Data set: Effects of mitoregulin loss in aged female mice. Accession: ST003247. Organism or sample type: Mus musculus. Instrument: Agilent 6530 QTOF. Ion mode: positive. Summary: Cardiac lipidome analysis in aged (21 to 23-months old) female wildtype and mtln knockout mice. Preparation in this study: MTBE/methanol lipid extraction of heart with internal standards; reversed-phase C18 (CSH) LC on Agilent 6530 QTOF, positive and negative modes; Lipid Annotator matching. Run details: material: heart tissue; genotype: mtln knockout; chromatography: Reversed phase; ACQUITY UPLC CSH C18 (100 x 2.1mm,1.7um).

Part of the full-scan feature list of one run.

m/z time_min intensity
826.699 13.37 7.0e3
842.679 13.39 2.1e3
986.813 13.39 2.0e3
841.662 13.40 3.4e3
288.290 13.41 1.7e4
316.321 13.41 7.7e3
1014.782 13.41 2.4e3
867.681 13.42 1.8e4
1680.414 13.42 1.7e4
960.805 13.42 1.5e4
186.057 13.42 1.5e4
1024.834 13.42 9.2e3
1654.411 13.42 5.5e3
862.769 13.42 2.8e3
1499.060 13.42 2.3e3
356.349 13.42 2.2e3
240.152 13.42 2.1e3
1649.443 13.42 2.1e3
903.811 13.43 2.5e4
1675.458 13.43 5.6e3
889.786 13.43 3.1e3
1058.904 13.43 2.9e3
835.733 13.43 1.9e3
894.713 13.45 1.5e4
1044.885 13.45 5.4e3
893.697 13.46 2.9e4
914.802 13.46 9.5e3
1040.788 13.46 3.5e3
913.793 13.47 7.3e3
855.742 13.47 5.4e3
895.716 13.48 7.4e3
875.434 13.49 7.5e3
881.767 13.53 9.3e3
901.478 13.54 2.4e4
972.823 13.55 2.5e4
1066.818 13.55 4.6e3
919.723 13.56 3.0e4
940.827 13.58 9.6e3
939.819 13.58 9.6e3
986.885 13.58 4.1e3
910.793 13.59 3.0e4
1351.377 13.59 2.5e3
1000.839 13.61 2.7e4
922.017 13.61 4.2e3
917.704 13.61 3.9e3
256.178 13.61 3.4e3
808.743 13.62 1.0e4
978.851 13.65 2.5e4
943.722 13.65 1.6e4
186.059 13.65 1.4e4
962.821 13.65 1.1e4
1301.048 13.65 2.6e3
680.486 13.65 2.3e3
1004.867 13.66 1.9e4
195.124 13.66 1.6e4
1011.904 13.66 5.6e3
947.780 13.66 3.4e3
991.846 13.66 2.1e3
1004.852 13.67 2.1e4
370.350 13.67 6.5e3
256.174 13.67 4.2e3
651.029 13.67 3.0e3
369.349 13.68 2.1e4
289.291 13.68 3.7e3
1025.830 13.68 3.2e3
989.829 13.68 2.8e3
316.318 13.69 7.6e3
1030.865 13.69 5.1e3
283.173 13.69 4.4e3
990.828 13.69 3.5e3
885.760 13.69 3.4e3
242.281 13.69 2.5e3
358.366 13.69 2.0e3
918.833 13.71 1.6e4
916.821 13.71 1.6e4
1044.883 13.71 1.0e4
1058.898 13.71 6.6e3
300.198 13.71 6.2e3
647.451 13.71 3.8e3
1090.856 13.71 3.7e3
839.703 13.71 3.5e3
879.742 13.71 3.4e3
119.125 13.71 3.1e3
151.096 13.71 2.5e3
865.718 13.72 1.7e4
1026.839 13.72 6.7e3
999.818 13.72 5.5e3
647.460 13.72 4.1e3
1423.016 13.72 4.0e3
990.840 13.72 3.2e3
870.745 13.72 3.2e3
988.824 13.72 2.6e3
391.284 13.72 2.1e3
217.105 13.73 5.1e3
764.565 13.73 4.8e3
750.550 13.73 4.6e3
1090.872 13.73 3.9e3
317.143 13.73 2.7e3
909.722 13.73 2.7e3
680.474 13.73 2.1e3
